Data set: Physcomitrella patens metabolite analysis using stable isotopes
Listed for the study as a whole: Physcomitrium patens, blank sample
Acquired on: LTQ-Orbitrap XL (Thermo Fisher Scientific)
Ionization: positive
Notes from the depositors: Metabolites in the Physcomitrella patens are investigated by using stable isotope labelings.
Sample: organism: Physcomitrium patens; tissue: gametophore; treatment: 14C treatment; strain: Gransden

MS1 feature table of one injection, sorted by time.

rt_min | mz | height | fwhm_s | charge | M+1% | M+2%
21.74 | 413.066 | 3.3e4 | 10 | - | - | -
21.74 | 362.577 | 3.3e4 | 9 | - | - | -
21.74 | 199.014 | 3.2e4 | 12 | - | - | -
21.74 | 538.140 | 3.2e4 | 6 | - | - | -
21.74 | 250.064 | 3.1e4 | 12 | - | - | -
21.74 | 711.162 | 3.1e4 | 7 | 1 | 65 | -
21.77 | 388.160 | 1.6e5 | 12 | - | - | -
21.77 | 219.528 | 1.2e5 | 14 | - | - | -
21.77 | 220.029 | 9.4e4 | 14 | - | - | -
21.77 | 398.025 | 7.2e4 | 14 | 1 | 36 | -
21.77 | 367.060 | 5.6e4 | 10 | - | - | -
21.77 | 363.211 | 4.2e4 | 8 | - | - | -
21.79 | 288.143 | 3.0e4 | 15 | - | - | -
21.82 | 863.348 | 4.4e4 | 7 | 1 | 65 | -
21.82 | 862.345 | 3.9e4 | 9 | - | - | -
21.85 | 378.649 | 6.9e4 | 22 | 1 | 39 | 12
21.88 | 652.412 | 3.4e4 | 10 | - | - | -
21.92 | 233.186 | 2.3e5 | 8 | 1 | 12 | -
21.92 | 170.118 | 8.6e4 | 10 | - | - | -
21.95 | 437.185 | 5.8e4 | 8 | - | - | -
21.95 | 436.181 | 5.6e4 | 8 | - | - | -
21.95 | 379.151 | 4.2e4 | 26 | - | - | -
21.99 | 357.215 | 4.0e4 | 8 | 2 | 35 | -
21.99 | 713.422 | 3.7e4 | 8 | 1 | 36 | -
21.99 | 161.117 | 3.5e4 | 15 | - | - | -
22.02 | 350.226 | 1.7e5 | 8 | - | - | -
22.02 | 351.229 | 7.7e4 | 8 | - | - | -
22.02 | 386.015 | 3.7e4 | 30 | 1 | 21 | -
22.02 | 352.233 | 3.4e4 | 13 | - | - | -
22.05 | 577.266 | 5.0e4 | 18 | - | - | -
22.05 | 578.269 | 4.3e4 | 18 | - | - | -
22.09 | 624.266 | 1.6e5 | 11 | - | - | -
22.09 | 625.269 | 1.2e5 | 11 | 1 | 64 | -
22.09 | 409.171 | 6.2e4 | 16 | - | - | -
22.09 | 460.172 | 3.9e4 | 9 | - | - | -
22.09 | 461.175 | 3.7e4 | 9 | - | - | -
22.09 | 462.178 | 3.6e4 | 9 | - | - | -
22.13 | 392.163 | 2.2e5 | 11 | - | - | -
22.13 | 373.150 | 1.0e5 | 9 | 2 | 24 | -
22.13 | 393.167 | 1.0e5 | 11 | 1 | 43 | -
22.13 | 463.090 | 8.4e4 | 11 | - | - | -
22.13 | 374.153 | 8.2e4 | 11 | 1 | 38 | 19
22.13 | 454.228 | 7.1e4 | 9 | - | - | -
22.13 | 455.232 | 6.4e4 | 9 | 1 | 45 | 15
22.13 | 464.093 | 6.3e4 | 11 | - | - | -
22.13 | 410.174 | 5.6e4 | 16 | 1 | 45 | 25
22.13 | 436.342 | 5.4e4 | 102 | - | - | -
22.13 | 822.388 | 4.3e4 | 9 | 1 | 58 | -
22.13 | 465.097 | 3.9e4 | 9 | - | - | -
22.13 | 821.384 | 3.7e4 | 7 | - | - | -
22.13 | 143.107 | 3.4e4 | 16 | - | - | -
22.17 | 147.138 | 1.8e5 | 16 | 1 | 8 | -
22.17 | 372.649 | 7.2e4 | 12 | 1 | 34 | -
22.17 | 744.291 | 5.6e4 | 12 | 1 | 66 | 32
22.21 | 651.266 | 9.7e4 | 18 | - | - | -
22.21 | 579.273 | 4.3e4 | 18 | - | - | -
22.21 | 580.276 | 3.4e4 | 18 | 1 | 58 | -
22.25 | 318.191 | 7.8e4 | 18 | 1 | 14 | -
22.32 | 232.053 | 1.5e5 | 10 | - | - | -
22.32 | 845.301 | 1.3e5 | 10 | 1 | 62 | 36
22.32 | 635.271 | 1.3e5 | 17 | 1 | 40 | 22
22.32 | 448.103 | 1.2e5 | 10 | 1 | 36 | -
22.32 | 417.173 | 7.3e4 | 10 | - | - | -
22.32 | 418.176 | 6.5e4 | 10 | 1 | 45 | -
22.32 | 129.127 | 5.8e4 | 20 | - | - | -
22.32 | 395.198 | 5.4e4 | 13 | - | - | -
22.32 | 315.180 | 3.6e4 | 10 | - | - | -
22.32 | 614.151 | 3.4e4 | 13 | - | - | -
22.32 | 615.154 | 3.4e4 | 13 | 1 | 47 | 24
22.32 | 814.337 | 3.3e4 | 10 | - | - | -
22.32 | 217.073 | 3.2e4 | 10 | - | - | -
22.35 | 231.050 | 1.9e5 | 10 | - | - | -
22.35 | 364.223 | 1.7e5 | 8 | - | - | -
22.35 | 844.297 | 1.4e5 | 10 | - | - | -
22.35 | 361.177 | 1.3e5 | 10 | 1 | 33 | 12
22.35 | 365.226 | 1.1e5 | 8 | - | - | -
22.35 | 843.293 | 8.9e4 | 10 | - | - | -
22.35 | 341.159 | 6.8e4 | 10 | - | - | -
22.35 | 233.056 | 6.0e4 | 10 | - | - | -
22.35 | 342.163 | 5.9e4 | 10 | - | - | -
22.35 | 366.230 | 5.6e4 | 8 | - | - | -
22.35 | 401.211 | 5.3e4 | 10 | 1 | 34 | -
22.35 | 418.238 | 4.8e4 | 10 | 1 | 23 | -
22.35 | 420.152 | 4.7e4 | 10 | 1 | 33 | -
22.35 | 217.574 | 3.8e4 | 10 | 2 | 39 | -
22.35 | 419.149 | 3.8e4 | 10 | - | - | -
22.35 | 367.233 | 3.4e4 | 8 | - | - | -
22.35 | 815.340 | 3.2e4 | 10 | - | - | -
22.35 | 316.183 | 3.0e4 | 10 | - | - | -
22.35 | 422.652 | 3.0e4 | 10 | - | - | -
22.35 | 447.115 | 2.9e4 | 10 | - | - | -
22.38 | 432.150 | 1.1e5 | 11 | - | - | -
22.38 | 433.153 | 1.1e5 | 8 | 1 | 45 | 16
22.38 | 461.185 | 3.3e4 | 9 | 1 | 38 | -
22.38 | 460.181 | 3.1e4 | 11 | - | - | -
22.46 | 324.227 | 1.4e5 | 9 | - | - | -
22.46 | 325.231 | 6.5e4 | 9 | - | - | -
22.50 | 722.304 | 2.9e4 | 17 | - | - | -
22.54 | 306.999 | 6.6e4 | 248 | 1 | 10 | -
22.58 | 438.197 | 1.3e5 | 10 | - | - | -
